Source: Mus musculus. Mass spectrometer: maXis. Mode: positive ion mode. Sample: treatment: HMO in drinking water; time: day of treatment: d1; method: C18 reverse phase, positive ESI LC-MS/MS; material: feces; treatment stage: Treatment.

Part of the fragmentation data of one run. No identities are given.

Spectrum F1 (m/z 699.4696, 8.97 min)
mz 699.469 | h 999
mz 697.443 | h 22
mz 463.283 | h 23
mz 447.288 | h 22
mz 405.233 | h 31
mz 389.249 | h 39
mz 373.231 | h 39
mz 371.241 | h 22
mz 329.241 | h 27
mz 327.224 | h 32
mz 175.130 | h 21
mz 133.082 | h 28
mz 117.090 | h 55
mz 99.079 | h 33

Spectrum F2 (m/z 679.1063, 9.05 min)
mz 679.100 | h 999
mz 677.428 | h 72
mz 618.432 | h 59
mz 549.820 | h 70
mz 469.304 | h 71
mz 463.281 | h 61
mz 447.277 | h 87
mz 417.775 | h 65
mz 393.200 | h 61
mz 363.420 | h 58
mz 349.180 | h 61
mz 333.189 | h 78
mz 305.157 | h 57
mz 175.131 | h 86

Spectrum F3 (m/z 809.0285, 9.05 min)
mz 809.027 | h 999
mz 779.523 | h 61
mz 771.803 | h 51
mz 761.296 | h 56
mz 665.386 | h 57
mz 621.408 | h 76
mz 550.312 | h 50
mz 433.238 | h 82
mz 389.245 | h 90
mz 299.134 | h 46
mz 174.999 | h 47
mz 117.092 | h 70
mz 99.051 | h 45
mz 89.065 | h 49

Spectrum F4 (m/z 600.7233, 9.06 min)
mz 600.720 | h 999
mz 598.564 | h 394
mz 598.358 | h 116
mz 597.556 | h 174
mz 591.483 | h 116
mz 455.768 | h 110
mz 454.263 | h 117
mz 427.140 | h 111
mz 411.912 | h 116
mz 363.190 | h 165
mz 284.175 | h 116
mz 117.089 | h 140
mz 99.083 | h 147
mz 89.054 | h 137

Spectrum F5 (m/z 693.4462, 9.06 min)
mz 693.441 | h 999
mz 584.870 | h 241
mz 519.343 | h 194
mz 477.274 | h 228
mz 389.247 | h 186
mz 343.228 | h 215
mz 330.185 | h 177
mz 284.813 | h 211
mz 279.189 | h 194
mz 255.150 | h 175
mz 233.177 | h 215
mz 175.130 | h 245
mz 117.087 | h 281
mz 99.088 | h 192

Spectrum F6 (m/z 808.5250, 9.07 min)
mz 808.523 | h 999
mz 780.517 | h 42
mz 780.032 | h 53
mz 632.927 | h 43
mz 607.364 | h 59
mz 491.273 | h 60
mz 447.294 | h 53
mz 389.242 | h 50
mz 375.200 | h 42
mz 371.238 | h 46
mz 186.124 | h 75
mz 157.120 | h 52
mz 115.072 | h 52
mz 99.075 | h 49

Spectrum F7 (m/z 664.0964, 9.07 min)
mz 664.092 | h 999
mz 662.060 | h 81
mz 642.923 | h 80
mz 608.398 | h 80
mz 482.299 | h 81
mz 481.243 | h 80
mz 469.760 | h 80
mz 453.784 | h 74
mz 418.260 | h 72
mz 331.200 | h 109
mz 221.135 | h 103
mz 184.881 | h 73
mz 117.090 | h 157
mz 87.043 | h 92

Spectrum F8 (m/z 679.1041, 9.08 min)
mz 679.101 | h 999
mz 676.419 | h 92
mz 583.318 | h 84
mz 542.326 | h 64
mz 505.324 | h 51
mz 447.286 | h 58
mz 447.256 | h 55
mz 381.291 | h 53
mz 368.195 | h 80
mz 325.029 | h 64
mz 317.170 | h 51
mz 175.139 | h 89
mz 157.119 | h 72
mz 117.092 | h 86

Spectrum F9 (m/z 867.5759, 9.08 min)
mz 867.572 | h 999
mz 864.228 | h 38
mz 837.507 | h 44
mz 794.192 | h 43
mz 563.379 | h 54
mz 417.271 | h 39
mz 186.123 | h 37
mz 175.135 | h 83
mz 161.129 | h 38
mz 157.101 | h 43
mz 151.083 | h 40
mz 117.091 | h 93
mz 115.078 | h 40
mz 103.037 | h 50

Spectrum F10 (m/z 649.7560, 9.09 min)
mz 649.751 | h 999
mz 647.464 | h 76
mz 480.245 | h 66
mz 453.348 | h 65
mz 447.286 | h 117
mz 403.247 | h 87
mz 396.746 | h 110
mz 353.207 | h 64
mz 333.182 | h 94
mz 315.183 | h 78
mz 175.132 | h 69
mz 134.084 | h 74
mz 133.085 | h 81
mz 117.091 | h 78

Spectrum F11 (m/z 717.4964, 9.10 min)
mz 679.452 | h 474
mz 621.409 | h 384
mz 619.397 | h 268
mz 563.369 | h 681
mz 505.333 | h 542
mz 447.289 | h 999
mz 445.272 | h 272
mz 389.243 | h 677
mz 371.235 | h 278
mz 331.206 | h 388
mz 313.195 | h 430
mz 175.133 | h 440
mz 117.090 | h 320
mz 108.080 | h 295

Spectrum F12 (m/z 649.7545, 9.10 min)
mz 649.751 | h 999
mz 533.082 | h 54
mz 505.303 | h 55
mz 493.299 | h 58
mz 491.306 | h 49
mz 469.777 | h 55
mz 468.791 | h 47
mz 449.239 | h 51
mz 448.262 | h 57
mz 419.250 | h 51
mz 403.239 | h 51
mz 343.205 | h 50
mz 220.042 | h 46
mz 117.090 | h 67

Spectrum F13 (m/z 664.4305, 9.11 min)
mz 664.427 | h 999
mz 662.760 | h 85
mz 662.418 | h 85
mz 661.734 | h 80
mz 647.913 | h 78
mz 609.400 | h 113
mz 597.329 | h 73
mz 563.361 | h 93
mz 505.325 | h 106
mz 437.281 | h 64
mz 437.230 | h 73
mz 186.080 | h 85
mz 117.090 | h 160
mz 79.064 | h 68

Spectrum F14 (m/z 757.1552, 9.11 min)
mz 757.148 | h 999
mz 755.444 | h 134
mz 754.507 | h 93
mz 754.473 | h 99
mz 731.733 | h 83
mz 698.157 | h 156
mz 685.381 | h 80
mz 284.874 | h 85
mz 175.134 | h 114
mz 157.126 | h 82
mz 133.089 | h 125
mz 117.111 | h 83
mz 117.090 | h 111
mz 99.081 | h 81

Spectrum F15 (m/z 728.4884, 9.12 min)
mz 728.489 | h 999
mz 726.779 | h 15
mz 679.461 | h 15
mz 621.420 | h 20
mz 563.371 | h 17
mz 506.332 | h 13
mz 505.332 | h 30
mz 389.247 | h 25
mz 331.207 | h 19
mz 284.808 | h 14
mz 233.172 | h 19
mz 176.132 | h 22
mz 175.131 | h 23
mz 157.123 | h 19

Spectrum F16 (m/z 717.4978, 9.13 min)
mz 679.447 | h 393
mz 621.413 | h 564
mz 564.373 | h 374
mz 563.367 | h 719
mz 561.365 | h 354
mz 505.327 | h 719
mz 448.295 | h 393
mz 447.285 | h 999
mz 445.276 | h 359
mz 389.246 | h 664
mz 331.204 | h 531
mz 197.111 | h 366
mz 175.131 | h 411
mz 117.089 | h 725

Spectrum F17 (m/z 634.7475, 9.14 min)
mz 634.743 | h 999
mz 633.149 | h 138
mz 632.385 | h 125
mz 615.425 | h 78
mz 609.357 | h 87
mz 581.339 | h 97
mz 447.284 | h 86
mz 396.220 | h 100
mz 393.199 | h 83
mz 373.218 | h 94
mz 361.211 | h 88
mz 349.186 | h 101
mz 191.131 | h 86
mz 99.079 | h 99

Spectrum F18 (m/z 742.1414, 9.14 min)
mz 742.140 | h 999
mz 718.879 | h 137
mz 701.918 | h 80
mz 701.186 | h 80
mz 586.354 | h 80
mz 477.292 | h 136
mz 447.278 | h 113
mz 405.248 | h 79
mz 389.238 | h 90
mz 371.244 | h 90
mz 254.141 | h 79
mz 157.122 | h 107
mz 136.908 | h 101
mz 102.069 | h 91

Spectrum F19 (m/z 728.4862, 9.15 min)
mz 728.487 | h 999
mz 726.775 | h 16
mz 679.457 | h 19
mz 669.421 | h 14
mz 621.411 | h 24
mz 475.806 | h 17
mz 447.286 | h 37
mz 429.279 | h 18
mz 313.196 | h 19
mz 177.108 | h 15
mz 175.130 | h 16
mz 157.107 | h 15
mz 117.089 | h 27
mz 115.074 | h 16

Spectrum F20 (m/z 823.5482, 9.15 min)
mz 823.546 | h 999
mz 821.539 | h 39
mz 820.856 | h 82
mz 820.524 | h 32
mz 820.193 | h 35
mz 811.516 | h 30
mz 753.485 | h 43
mz 679.457 | h 31
mz 389.245 | h 43
mz 215.140 | h 43
mz 175.133 | h 56
mz 133.082 | h 34
mz 117.087 | h 40
mz 115.073 | h 41

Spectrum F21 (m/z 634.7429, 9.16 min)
mz 634.743 | h 999
mz 632.392 | h 72
mz 632.159 | h 116
mz 561.350 | h 77
mz 509.285 | h 75
mz 506.321 | h 90
mz 447.282 | h 86
mz 393.204 | h 76
mz 389.239 | h 71
mz 349.177 | h 104
mz 331.196 | h 95
mz 329.243 | h 74
mz 117.089 | h 134
mz 99.082 | h 124

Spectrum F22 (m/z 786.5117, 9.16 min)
mz 786.511 | h 999
mz 784.182 | h 58
mz 757.508 | h 77
mz 727.131 | h 68
mz 725.486 | h 53
mz 621.406 | h 81
mz 563.377 | h 84
mz 389.207 | h 55
mz 361.207 | h 87
mz 305.226 | h 68
mz 233.170 | h 69
mz 232.128 | h 60
mz 175.130 | h 113
mz 117.088 | h 107

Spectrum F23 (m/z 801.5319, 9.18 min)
mz 801.530 | h 999
mz 799.480 | h 25
mz 652.418 | h 33
mz 594.372 | h 50
mz 505.324 | h 39
mz 481.243 | h 26
mz 419.254 | h 32
mz 389.248 | h 37
mz 319.164 | h 25
mz 175.130 | h 49
mz 157.098 | h 49
mz 144.074 | h 33
mz 117.086 | h 33
mz 115.070 | h 31

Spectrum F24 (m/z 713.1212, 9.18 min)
mz 713.121 | h 999
mz 711.426 | h 63
mz 710.760 | h 45
mz 658.778 | h 40
mz 653.418 | h 41
mz 597.389 | h 50
mz 571.366 | h 54
mz 563.364 | h 39
mz 512.314 | h 47
mz 468.283 | h 42
mz 387.222 | h 37
mz 177.110 | h 60
mz 133.084 | h 70
mz 89.059 | h 42

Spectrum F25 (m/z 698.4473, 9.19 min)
mz 698.442 | h 999
mz 696.419 | h 51
mz 695.421 | h 47
mz 681.443 | h 60
mz 639.081 | h 56
mz 434.245 | h 47
mz 404.215 | h 52
mz 397.233 | h 48
mz 396.242 | h 52
mz 391.239 | h 46
mz 349.180 | h 44
mz 233.172 | h 55
mz 184.885 | h 51
mz 165.101 | h 44

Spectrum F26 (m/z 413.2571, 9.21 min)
mz 413.254 | h 999
mz 411.309 | h 91
mz 302.136 | h 163
mz 301.133 | h 517
mz 273.140 | h 130
mz 269.140 | h 91
mz 220.992 | h 97
mz 216.924 | h 88
mz 189.012 | h 351
mz 175.013 | h 111
mz 171.001 | h 87
mz 157.100 | h 97
mz 109.098 | h 100
mz 80.945 | h 90

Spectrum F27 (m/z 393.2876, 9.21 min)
mz 393.289 | h 170
mz 329.234 | h 54
mz 275.266 | h 61
mz 272.135 | h 60
mz 206.118 | h 54
mz 180.032 | h 51
mz 175.147 | h 51
mz 171.110 | h 54
mz 151.025 | h 87
mz 150.022 | h 219
mz 149.020 | h 999
mz 135.040 | h 62
mz 121.101 | h 60
mz 121.036 | h 54

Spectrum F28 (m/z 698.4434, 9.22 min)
mz 698.440 | h 999
mz 683.422 | h 34
mz 679.427 | h 37
mz 678.729 | h 37
mz 563.328 | h 36
mz 463.273 | h 54
mz 432.263 | h 36
mz 425.253 | h 38
mz 374.212 | h 36
mz 367.215 | h 51
mz 345.700 | h 38
mz 173.095 | h 39
mz 108.084 | h 43
mz 89.055 | h 40

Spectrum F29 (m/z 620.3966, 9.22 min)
mz 620.394 | h 999
mz 539.991 | h 227
mz 537.303 | h 81
mz 505.315 | h 90
mz 477.975 | h 161
mz 475.993 | h 119
mz 455.978 | h 96
mz 447.280 | h 120
mz 415.965 | h 106
mz 291.926 | h 79
mz 289.947 | h 87
mz 186.120 | h 85
mz 184.880 | h 84
mz 103.034 | h 77

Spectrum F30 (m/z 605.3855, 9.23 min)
mz 605.380 | h 999
mz 603.390 | h 74
mz 601.787 | h 64
mz 595.355 | h 68
mz 537.323 | h 75
mz 503.314 | h 67
mz 447.281 | h 103
mz 434.241 | h 67
mz 403.240 | h 84
mz 331.199 | h 125
mz 305.153 | h 116
mz 233.163 | h 73
mz 177.106 | h 70
mz 117.087 | h 74

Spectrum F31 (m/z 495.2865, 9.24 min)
mz 495.286 | h 999
mz 451.299 | h 76
mz 417.171 | h 74
mz 391.259 | h 69
mz 329.036 | h 122
mz 307.104 | h 76
mz 293.112 | h 75
mz 287.018 | h 74
mz 255.905 | h 70
mz 217.006 | h 81
mz 190.113 | h 68
mz 187.103 | h 93
mz 158.962 | h 115
mz 133.081 | h 81

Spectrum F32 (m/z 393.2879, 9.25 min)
mz 393.283 | h 186
mz 391.272 | h 136
mz 391.126 | h 86
mz 333.185 | h 126
mz 259.124 | h 111
mz 255.126 | h 99
mz 218.120 | h 91
mz 206.110 | h 107
mz 158.961 | h 203
mz 150.024 | h 119
mz 149.019 | h 999
mz 125.026 | h 91
mz 119.045 | h 119
mz 105.080 | h 97

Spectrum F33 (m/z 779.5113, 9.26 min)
mz 779.512 | h 999
mz 777.487 | h 93
mz 777.152 | h 158
mz 776.827 | h 202
mz 776.490 | h 214
mz 776.156 | h 193
mz 775.465 | h 30
mz 680.440 | h 24
mz 665.441 | h 32
mz 622.409 | h 24
mz 447.283 | h 29
mz 175.130 | h 23
mz 133.086 | h 33
mz 117.085 | h 26

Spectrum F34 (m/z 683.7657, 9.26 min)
mz 683.765 | h 999
mz 668.417 | h 49
mz 667.399 | h 44
mz 624.111 | h 51
mz 556.327 | h 42
mz 498.798 | h 39
mz 448.288 | h 41
mz 419.254 | h 40
mz 402.758 | h 55
mz 265.953 | h 45
mz 177.105 | h 43
mz 175.127 | h 69
mz 133.081 | h 73
mz 117.088 | h 87

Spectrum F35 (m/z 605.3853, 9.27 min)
mz 605.383 | h 999
mz 603.392 | h 92
mz 569.841 | h 66
mz 563.364 | h 76
mz 519.303 | h 68
mz 490.306 | h 71
mz 461.271 | h 65
mz 447.283 | h 122
mz 431.250 | h 76
mz 389.237 | h 87
mz 313.187 | h 89
mz 261.125 | h 70
mz 184.886 | h 80
mz 133.078 | h 63

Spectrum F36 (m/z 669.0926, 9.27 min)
mz 669.089 | h 999
mz 667.385 | h 154
mz 666.076 | h 43
mz 539.986 | h 43
mz 526.837 | h 39
mz 505.775 | h 41
mz 461.280 | h 41
mz 447.273 | h 46
mz 447.258 | h 47
mz 393.191 | h 41
mz 360.683 | h 44
mz 196.018 | h 37
mz 133.084 | h 49
mz 103.037 | h 45

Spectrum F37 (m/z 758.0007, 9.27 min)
mz 757.999 | h 999
mz 756.487 | h 26
mz 756.441 | h 27
mz 621.414 | h 23
mz 505.324 | h 40
mz 447.279 | h 33
mz 418.250 | h 19
mz 389.235 | h 24
mz 186.118 | h 28
mz 175.128 | h 21
mz 166.083 | h 22
mz 133.082 | h 26
mz 117.084 | h 33
mz 87.041 | h 20

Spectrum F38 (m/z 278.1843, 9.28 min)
mz 278.184 | h 356
mz 233.127 | h 737
mz 218.104 | h 867
mz 205.097 | h 562
mz 192.088 | h 267
mz 191.082 | h 999
mz 179.081 | h 467
mz 178.073 | h 804
mz 155.080 | h 340
mz 149.019 | h 613
mz 117.066 | h 592
mz 115.051 | h 356
mz 105.068 | h 540
mz 91.052 | h 271

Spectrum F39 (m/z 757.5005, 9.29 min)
mz 757.500 | h 999
mz 702.444 | h 13
mz 639.379 | h 16
mz 621.403 | h 19
mz 563.360 | h 20
mz 454.776 | h 13
mz 447.275 | h 20
mz 390.243 | h 14
mz 389.240 | h 27
mz 367.206 | h 14
mz 175.131 | h 14
mz 157.116 | h 14
mz 133.083 | h 17
mz 117.087 | h 32

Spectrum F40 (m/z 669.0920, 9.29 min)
mz 669.091 | h 999
mz 667.392 | h 92
mz 666.402 | h 29
mz 612.355 | h 27
mz 611.340 | h 26
mz 505.315 | h 26
mz 468.267 | h 26
mz 419.256 | h 60
mz 417.245 | h 32
mz 389.240 | h 31
mz 317.182 | h 26
mz 233.172 | h 31
mz 177.108 | h 31
mz 117.090 | h 28

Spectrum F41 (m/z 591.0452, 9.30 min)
mz 591.043 | h 999
mz 589.353 | h 83
mz 588.404 | h 95
mz 563.354 | h 82
mz 551.326 | h 113
mz 549.354 | h 115
mz 503.298 | h 84
mz 448.291 | h 84
mz 447.291 | h 108
mz 389.237 | h 127
mz 379.243 | h 86
mz 313.197 | h 113
mz 310.307 | h 82
mz 184.023 | h 148

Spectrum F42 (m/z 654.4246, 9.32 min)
mz 654.422 | h 999
mz 652.391 | h 54
mz 621.400 | h 35
mz 600.854 | h 37
mz 491.316 | h 33
mz 463.274 | h 34
mz 447.290 | h 57
mz 395.244 | h 44
mz 389.248 | h 60
mz 373.226 | h 38
mz 366.228 | h 41
mz 313.195 | h 34
mz 184.884 | h 34
mz 102.068 | h 33

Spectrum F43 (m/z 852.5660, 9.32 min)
mz 852.563 | h 999
mz 850.903 | h 27
mz 811.522 | h 50
mz 794.860 | h 27
mz 622.411 | h 31
mz 521.324 | h 37
mz 447.277 | h 28
mz 405.238 | h 34
mz 389.245 | h 27
mz 331.209 | h 24
mz 313.188 | h 29
mz 233.175 | h 43
mz 197.113 | h 27
mz 117.091 | h 39

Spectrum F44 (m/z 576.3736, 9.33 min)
mz 576.375 | h 999
mz 563.363 | h 143
mz 505.319 | h 110
mz 503.319 | h 110
mz 491.297 | h 146
mz 454.269 | h 120
mz 447.292 | h 109
mz 447.264 | h 107
mz 389.239 | h 115
mz 347.197 | h 107
mz 333.184 | h 175
mz 255.147 | h 136
mz 99.080 | h 108
mz 79.064 | h 107

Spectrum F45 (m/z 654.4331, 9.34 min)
mz 654.430 | h 999
mz 635.413 | h 40
mz 625.384 | h 46
mz 621.419 | h 44
mz 564.377 | h 44
mz 505.330 | h 54
mz 447.286 | h 73
mz 395.247 | h 39
mz 389.251 | h 78
mz 371.243 | h 56
mz 349.182 | h 61
mz 331.199 | h 49
mz 188.105 | h 50
mz 177.110 | h 45

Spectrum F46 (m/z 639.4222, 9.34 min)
mz 639.421 | h 999
mz 477.301 | h 43
mz 467.308 | h 68
mz 453.291 | h 52
mz 447.288 | h 68
mz 389.246 | h 74
mz 366.210 | h 47
mz 359.231 | h 47
mz 234.189 | h 44
mz 175.133 | h 58
mz 133.086 | h 48
mz 117.091 | h 74
mz 99.078 | h 58
mz 87.044 | h 44

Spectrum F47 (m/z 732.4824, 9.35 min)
mz 732.481 | h 999
mz 681.443 | h 39
mz 513.299 | h 37
mz 497.327 | h 34
mz 440.291 | h 35
mz 432.261 | h 36
mz 425.249 | h 36
mz 382.227 | h 47
mz 233.175 | h 35
mz 166.095 | h 39
mz 133.086 | h 51
mz 117.088 | h 78
mz 115.075 | h 35
mz 89.057 | h 38

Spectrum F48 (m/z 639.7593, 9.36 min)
mz 639.757 | h 999
mz 621.414 | h 32
mz 479.294 | h 30
mz 447.290 | h 37
mz 389.253 | h 37
mz 349.191 | h 34
mz 313.201 | h 47
mz 305.153 | h 29
mz 233.173 | h 55
mz 197.118 | h 31
mz 144.076 | h 35
mz 133.086 | h 61
mz 115.073 | h 30
mz 99.078 | h 37

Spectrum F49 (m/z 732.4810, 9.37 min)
mz 732.482 | h 999
mz 729.451 | h 31
mz 627.360 | h 32
mz 593.385 | h 54
mz 481.254 | h 28
mz 462.273 | h 32
mz 448.266 | h 39
mz 433.244 | h 34
mz 432.271 | h 27
mz 390.252 | h 28
mz 381.232 | h 28
mz 144.080 | h 35
mz 133.085 | h 74
mz 99.078 | h 54

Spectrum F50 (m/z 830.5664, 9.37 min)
mz 830.565 | h 999
mz 810.872 | h 17
mz 767.497 | h 17
mz 709.471 | h 25
mz 496.321 | h 16
mz 447.293 | h 20
mz 419.271 | h 18
mz 411.299 | h 16
mz 409.264 | h 19
mz 389.249 | h 21
mz 371.238 | h 18
mz 215.167 | h 18
mz 175.139 | h 24
mz 157.101 | h 21

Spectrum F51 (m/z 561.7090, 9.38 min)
mz 561.707 | h 999
mz 559.444 | h 180
mz 477.306 | h 174
mz 453.281 | h 191
mz 447.287 | h 157
mz 361.214 | h 152
mz 351.301 | h 142
mz 347.211 | h 180
mz 233.178 | h 174
mz 184.889 | h 154
mz 175.133 | h 186
mz 108.085 | h 144
mz 95.084 | h 150
mz 79.065 | h 180

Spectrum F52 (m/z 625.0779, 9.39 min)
mz 625.076 | h 999
mz 623.375 | h 95
mz 623.028 | h 231
mz 622.025 | h 551
mz 621.394 | h 62
mz 609.378 | h 60
mz 540.003 | h 113
mz 455.975 | h 53
mz 393.966 | h 53
mz 389.244 | h 62
mz 331.952 | h 60
mz 175.131 | h 53
mz 157.122 | h 49
mz 117.090 | h 119

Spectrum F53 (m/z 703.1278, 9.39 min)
mz 703.125 | h 999
mz 700.436 | h 28
mz 681.435 | h 28
mz 637.398 | h 27
mz 556.328 | h 31
mz 505.337 | h 31
mz 503.309 | h 30
mz 418.243 | h 39
mz 395.238 | h 28
mz 391.222 | h 30
mz 345.219 | h 31
mz 305.148 | h 30
mz 233.173 | h 32
mz 144.074 | h 27

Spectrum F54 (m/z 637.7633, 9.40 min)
mz 635.080 | h 928
mz 634.743 | h 498
mz 564.371 | h 414
mz 563.382 | h 427
mz 537.325 | h 498
mz 447.289 | h 999
mz 389.249 | h 365
mz 363.198 | h 495
mz 333.187 | h 404
mz 313.189 | h 394
mz 305.155 | h 404
mz 197.111 | h 404
mz 173.096 | h 576
mz 157.123 | h 362

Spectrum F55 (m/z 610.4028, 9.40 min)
mz 610.400 | h 999
mz 528.316 | h 77
mz 505.331 | h 136
mz 504.819 | h 84
mz 497.814 | h 77
mz 477.287 | h 84
mz 449.275 | h 101
mz 439.269 | h 77
mz 389.248 | h 80
mz 382.224 | h 88
mz 347.204 | h 113
mz 233.169 | h 81
mz 188.101 | h 119
mz 117.093 | h 82

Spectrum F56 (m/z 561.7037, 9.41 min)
mz 561.698 | h 999
mz 559.378 | h 354
mz 547.012 | h 250
mz 395.750 | h 205
mz 351.723 | h 205
mz 310.904 | h 199
mz 310.711 | h 196
mz 236.102 | h 205
mz 186.127 | h 202
mz 184.892 | h 404
mz 181.135 | h 199
mz 173.077 | h 220
mz 133.086 | h 199
mz 117.092 | h 196

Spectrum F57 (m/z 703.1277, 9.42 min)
mz 703.127 | h 999
mz 700.447 | h 29
mz 682.781 | h 27
mz 665.428 | h 27
mz 505.324 | h 33
mz 463.291 | h 28
mz 439.281 | h 27
mz 437.225 | h 29
mz 424.254 | h 37
mz 188.102 | h 27
mz 133.083 | h 42
mz 117.089 | h 27
mz 115.073 | h 30
mz 87.043 | h 31

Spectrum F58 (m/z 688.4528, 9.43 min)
mz 688.451 | h 999
mz 685.755 | h 30
mz 685.431 | h 43
mz 685.211 | h 30
mz 651.424 | h 39
mz 623.380 | h 36
mz 579.375 | h 33
mz 425.261 | h 29
mz 410.256 | h 36
mz 233.172 | h 35
mz 157.120 | h 29
mz 117.088 | h 53
mz 115.074 | h 37
mz 99.080 | h 31

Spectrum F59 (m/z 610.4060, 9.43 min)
mz 610.403 | h 999
mz 579.363 | h 45
mz 506.326 | h 42
mz 493.300 | h 80
mz 447.287 | h 72
mz 439.278 | h 52
mz 438.786 | h 51
mz 435.257 | h 53
mz 431.283 | h 43
mz 389.259 | h 43
mz 331.207 | h 48
mz 133.088 | h 42
mz 117.088 | h 59
mz 87.042 | h 43

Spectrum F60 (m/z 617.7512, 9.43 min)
mz 563.375 | h 514
mz 540.009 | h 757
mz 519.830 | h 443
mz 505.331 | h 450
mz 447.293 | h 621
mz 432.269 | h 621
mz 389.245 | h 999
mz 380.240 | h 479
mz 377.210 | h 546
mz 374.235 | h 601
mz 343.219 | h 459
mz 333.186 | h 495
mz 319.178 | h 446
mz 177.112 | h 491

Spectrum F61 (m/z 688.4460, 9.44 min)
mz 688.447 | h 999
mz 686.089 | h 26
mz 685.427 | h 21
mz 565.343 | h 30
mz 563.369 | h 22
mz 504.309 | h 23
mz 421.228 | h 22
mz 417.261 | h 40
mz 393.198 | h 36
mz 391.229 | h 24
mz 366.225 | h 26
mz 345.202 | h 21
mz 197.115 | h 26
mz 117.086 | h 24

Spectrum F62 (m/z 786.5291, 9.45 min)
mz 786.530 | h 999
mz 766.492 | h 20
mz 737.491 | h 14
mz 679.448 | h 23
mz 621.416 | h 28
mz 563.367 | h 19
mz 505.324 | h 16
mz 447.289 | h 38
mz 390.246 | h 19
mz 389.247 | h 32
mz 331.206 | h 14
mz 175.130 | h 18
mz 117.090 | h 20
mz 115.075 | h 18

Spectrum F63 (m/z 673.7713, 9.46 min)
mz 673.771 | h 999
mz 672.172 | h 52
mz 671.925 | h 32
mz 671.422 | h 31
mz 651.425 | h 31
mz 593.383 | h 38
mz 535.332 | h 35
mz 447.287 | h 49
mz 439.283 | h 31
mz 417.254 | h 37
mz 195.146 | h 33
mz 188.103 | h 34
mz 177.108 | h 33
mz 117.049 | h 43

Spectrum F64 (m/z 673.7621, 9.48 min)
mz 673.762 | h 999
mz 671.910 | h 36
mz 665.414 | h 24
mz 639.392 | h 25
mz 507.300 | h 24
mz 477.294 | h 22
mz 468.286 | h 24
mz 453.285 | h 29
mz 419.255 | h 23
mz 410.252 | h 31
mz 363.186 | h 25
mz 349.175 | h 22
mz 133.081 | h 25
mz 117.085 | h 45

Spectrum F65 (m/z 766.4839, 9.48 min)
mz 766.482 | h 999
mz 712.755 | h 25
mz 584.849 | h 28
mz 556.837 | h 30
mz 519.815 | h 23
mz 449.265 | h 23
mz 446.282 | h 25
mz 233.168 | h 26
mz 166.085 | h 71
mz 133.082 | h 36
mz 117.088 | h 25
mz 115.073 | h 46
mz 108.081 | h 33
mz 87.042 | h 23

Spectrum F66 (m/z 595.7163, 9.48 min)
mz 595.714 | h 999
mz 521.321 | h 49
mz 518.318 | h 61
mz 505.323 | h 71
mz 489.796 | h 55
mz 482.819 | h 54
mz 463.273 | h 86
mz 447.282 | h 169
mz 388.731 | h 63
mz 387.225 | h 77
mz 371.225 | h 47
mz 347.192 | h 48
mz 342.204 | h 58
mz 147.099 | h 64

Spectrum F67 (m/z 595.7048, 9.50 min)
mz 595.705 | h 999
mz 593.332 | h 40
mz 505.309 | h 47
mz 447.276 | h 72
mz 417.749 | h 47
mz 417.246 | h 47
mz 405.221 | h 44
mz 389.228 | h 56
mz 388.227 | h 41
mz 351.207 | h 40
mz 331.193 | h 39
mz 176.131 | h 48
mz 117.085 | h 41
mz 99.077 | h 60

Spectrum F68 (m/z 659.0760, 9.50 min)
mz 659.075 | h 999
mz 656.057 | h 26
mz 653.386 | h 27
mz 607.364 | h 30
mz 519.301 | h 39
mz 497.794 | h 29
mz 372.218 | h 29
mz 347.191 | h 40
mz 333.177 | h 28
mz 175.128 | h 36
mz 157.118 | h 32
mz 117.086 | h 63
mz 115.067 | h 29
mz 87.038 | h 33

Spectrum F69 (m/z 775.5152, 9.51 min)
mz 751.790 | h 516
mz 751.465 | h 334
mz 738.470 | h 315
mz 737.465 | h 345
mz 680.440 | h 334
mz 679.428 | h 465
mz 621.391 | h 655
mz 563.351 | h 480
mz 505.318 | h 809
mz 447.273 | h 999
mz 389.233 | h 848
mz 313.185 | h 330
mz 175.126 | h 404
mz 117.085 | h 520

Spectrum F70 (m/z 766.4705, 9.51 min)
mz 766.472 | h 999
mz 712.428 | h 42
mz 712.099 | h 37
mz 607.369 | h 42
mz 564.831 | h 46
mz 541.382 | h 39
mz 468.258 | h 40
mz 425.749 | h 37
mz 233.167 | h 86
mz 176.133 | h 39
mz 117.086 | h 74
mz 115.071 | h 49
mz 108.080 | h 62
mz 87.040 | h 44

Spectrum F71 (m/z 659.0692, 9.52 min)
mz 659.066 | h 999
mz 651.410 | h 23
mz 479.259 | h 27
mz 477.274 | h 27
mz 447.267 | h 32
mz 407.197 | h 29
mz 389.226 | h 24
mz 351.204 | h 35
mz 338.184 | h 27
mz 331.196 | h 22
mz 291.197 | h 23
mz 233.163 | h 23
mz 144.066 | h 25
mz 117.083 | h 27

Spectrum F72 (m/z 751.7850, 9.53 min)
mz 751.787 | h 999
mz 695.423 | h 37
mz 541.311 | h 27
mz 497.286 | h 32
mz 486.346 | h 28
mz 461.263 | h 27
mz 432.240 | h 37
mz 424.243 | h 29
mz 421.216 | h 28
mz 352.190 | h 29
mz 221.126 | h 28
mz 144.070 | h 37
mz 115.068 | h 30
mz 89.055 | h 34

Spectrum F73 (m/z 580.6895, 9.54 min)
mz 580.690 | h 999
mz 535.311 | h 92
mz 525.319 | h 59
mz 521.284 | h 65
mz 511.297 | h 62
mz 447.269 | h 62
mz 389.228 | h 71
mz 366.205 | h 51
mz 361.204 | h 55
mz 347.187 | h 55
mz 313.176 | h 94
mz 233.165 | h 62
mz 117.082 | h 69
mz 87.043 | h 58

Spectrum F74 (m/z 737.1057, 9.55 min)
mz 737.104 | h 999
mz 683.398 | h 30
mz 682.740 | h 27
mz 563.319 | h 41
mz 534.303 | h 26
mz 454.258 | h 33
mz 440.240 | h 33
mz 439.240 | h 30
mz 403.221 | h 32
mz 393.177 | h 29
mz 144.065 | h 34
mz 133.074 | h 27
mz 89.054 | h 38
mz 87.039 | h 32

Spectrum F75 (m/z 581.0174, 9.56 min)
mz 581.016 | h 999
mz 579.316 | h 102
mz 545.331 | h 49
mz 500.177 | h 46
mz 480.283 | h 44
mz 453.269 | h 46
mz 409.239 | h 61
mz 386.234 | h 53
mz 351.198 | h 61
mz 331.176 | h 64
mz 301.120 | h 56
mz 233.157 | h 43
mz 184.878 | h 81
mz 99.075 | h 47

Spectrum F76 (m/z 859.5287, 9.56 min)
mz 859.529 | h 999
mz 815.489 | h 51
mz 815.147 | h 28
mz 767.466 | h 24
mz 723.438 | h 21
mz 679.415 | h 25
mz 673.722 | h 22
mz 621.377 | h 22
mz 563.334 | h 18
mz 535.298 | h 19
mz 505.300 | h 19
mz 389.221 | h 19
mz 291.196 | h 22
mz 157.116 | h 29

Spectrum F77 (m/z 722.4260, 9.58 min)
mz 722.426 | h 999
mz 720.377 | h 21
mz 719.411 | h 27
mz 679.383 | h 24
mz 469.260 | h 21
mz 439.246 | h 26
mz 435.224 | h 21
mz 425.732 | h 21
mz 405.222 | h 25
mz 349.156 | h 23
mz 331.165 | h 21
mz 194.107 | h 19
mz 133.079 | h 28
mz 117.083 | h 26

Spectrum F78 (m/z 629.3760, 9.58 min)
mz 629.373 | h 999
mz 627.857 | h 65
mz 623.354 | h 40
mz 563.332 | h 51
mz 493.262 | h 38
mz 453.253 | h 39
mz 447.257 | h 41
mz 446.262 | h 42
mz 435.215 | h 34
mz 402.219 | h 31
mz 390.225 | h 34
mz 380.209 | h 37
mz 186.112 | h 33
mz 117.082 | h 47

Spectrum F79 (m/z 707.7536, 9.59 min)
mz 707.751 | h 999
mz 651.384 | h 23
mz 507.281 | h 31
mz 490.287 | h 22
mz 463.250 | h 23
mz 461.247 | h 21
mz 439.241 | h 28
mz 424.230 | h 22
mz 405.218 | h 24
mz 331.181 | h 22
mz 194.106 | h 24
mz 175.118 | h 26
mz 117.084 | h 44
mz 115.067 | h 32

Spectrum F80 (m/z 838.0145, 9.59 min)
mz 838.014 | h 999
mz 836.486 | h 26
mz 815.156 | h 19
mz 723.413 | h 21
mz 665.392 | h 26
mz 554.320 | h 21
mz 505.299 | h 18
mz 447.258 | h 23
mz 389.218 | h 19
mz 331.187 | h 18
mz 233.158 | h 23
mz 157.088 | h 19
mz 117.082 | h 21
mz 99.074 | h 19

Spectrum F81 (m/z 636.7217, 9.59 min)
mz 621.369 | h 485
mz 490.275 | h 426
mz 467.264 | h 482
mz 461.261 | h 444
mz 447.254 | h 541
mz 432.232 | h 824
mz 403.718 | h 398
mz 403.223 | h 398
mz 389.222 | h 999
mz 380.217 | h 400
mz 345.179 | h 496
mz 255.140 | h 555
mz 133.076 | h 423
mz 117.083 | h 738

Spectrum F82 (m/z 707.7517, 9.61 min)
mz 707.751 | h 999
mz 705.375 | h 20
mz 665.384 | h 23
mz 619.352 | h 21
mz 606.351 | h 22
mz 563.328 | h 21
mz 461.258 | h 22
mz 377.188 | h 29
mz 233.795 | h 24
mz 177.099 | h 33
mz 144.069 | h 25
mz 133.076 | h 25
mz 117.081 | h 25
mz 101.089 | h 20

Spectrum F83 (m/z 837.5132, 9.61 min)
mz 837.512 | h 999
mz 815.464 | h 27
mz 795.477 | h 19
mz 785.789 | h 20
mz 785.463 | h 20
mz 737.441 | h 19
mz 723.431 | h 17
mz 525.305 | h 17
mz 447.260 | h 21
mz 433.242 | h 19
mz 375.207 | h 18
mz 233.157 | h 16
mz 186.113 | h 23
mz 175.120 | h 20

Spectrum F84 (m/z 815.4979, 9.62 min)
mz 815.500 | h 999
mz 737.457 | h 16
mz 679.405 | h 21
mz 621.373 | h 18
mz 563.337 | h 25
mz 505.299 | h 19
mz 448.266 | h 15
mz 389.221 | h 18
mz 331.186 | h 19
mz 244.145 | h 16
mz 186.112 | h 19
mz 175.119 | h 16
mz 157.108 | h 18
mz 117.083 | h 26

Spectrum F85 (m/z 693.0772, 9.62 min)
mz 693.077 | h 999
mz 675.623 | h 23
mz 673.394 | h 25
mz 644.366 | h 23
mz 610.348 | h 23
mz 579.322 | h 27
mz 449.244 | h 24
mz 410.233 | h 29
mz 403.222 | h 31
mz 391.205 | h 50
mz 361.193 | h 25
mz 177.101 | h 50
mz 175.120 | h 35
mz 133.078 | h 28

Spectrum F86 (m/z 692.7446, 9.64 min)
mz 692.744 | h 999
mz 665.389 | h 20
mz 609.339 | h 17
mz 505.299 | h 17
mz 468.261 | h 17
mz 453.258 | h 26
mz 425.235 | h 20
mz 420.232 | h 19
mz 405.215 | h 17
mz 389.219 | h 17
mz 377.193 | h 21
mz 361.192 | h 21
mz 133.076 | h 24
mz 117.083 | h 23

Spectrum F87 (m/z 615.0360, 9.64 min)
mz 615.036 | h 999
mz 613.339 | h 32
mz 506.298 | h 29
mz 505.301 | h 37
mz 475.269 | h 28
mz 463.253 | h 31
mz 450.235 | h 31
mz 391.201 | h 47
mz 389.222 | h 34
mz 351.204 | h 26
mz 133.078 | h 57
mz 117.081 | h 46
mz 115.068 | h 35
mz 99.073 | h 25

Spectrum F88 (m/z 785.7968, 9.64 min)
mz 785.796 | h 999
mz 737.440 | h 37
mz 732.087 | h 48
mz 678.082 | h 34
mz 636.358 | h 40
mz 580.337 | h 47
mz 521.299 | h 41
mz 505.289 | h 37
mz 476.263 | h 41
mz 453.253 | h 40
mz 317.155 | h 39
mz 175.122 | h 44
mz 133.078 | h 71
mz 115.066 | h 43

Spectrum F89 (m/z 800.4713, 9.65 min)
mz 800.470 | h 999
mz 793.465 | h 53
mz 756.450 | h 72
mz 679.415 | h 107
mz 621.376 | h 64
mz 563.333 | h 63
mz 505.298 | h 92
mz 447.255 | h 80
mz 389.221 | h 141
mz 233.162 | h 70
mz 188.088 | h 49
mz 175.119 | h 56
mz 157.113 | h 87
mz 144.072 | h 57

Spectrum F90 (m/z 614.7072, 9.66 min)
mz 614.706 | h 999
mz 613.109 | h 21
mz 579.347 | h 28
mz 563.343 | h 26
mz 505.301 | h 23
mz 504.299 | h 22
mz 489.286 | h 24
mz 463.256 | h 31
mz 447.267 | h 33
mz 446.256 | h 38
mz 405.224 | h 21
mz 389.226 | h 49
mz 388.218 | h 23
mz 175.127 | h 28

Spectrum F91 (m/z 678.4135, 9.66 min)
mz 678.410 | h 999
mz 676.148 | h 46
mz 675.900 | h 29
mz 675.642 | h 50
mz 675.391 | h 53
mz 667.373 | h 24
mz 507.279 | h 23
mz 447.264 | h 24
mz 405.221 | h 26
mz 388.214 | h 25
mz 331.193 | h 26
mz 309.162 | h 23
mz 133.077 | h 35
mz 117.081 | h 27
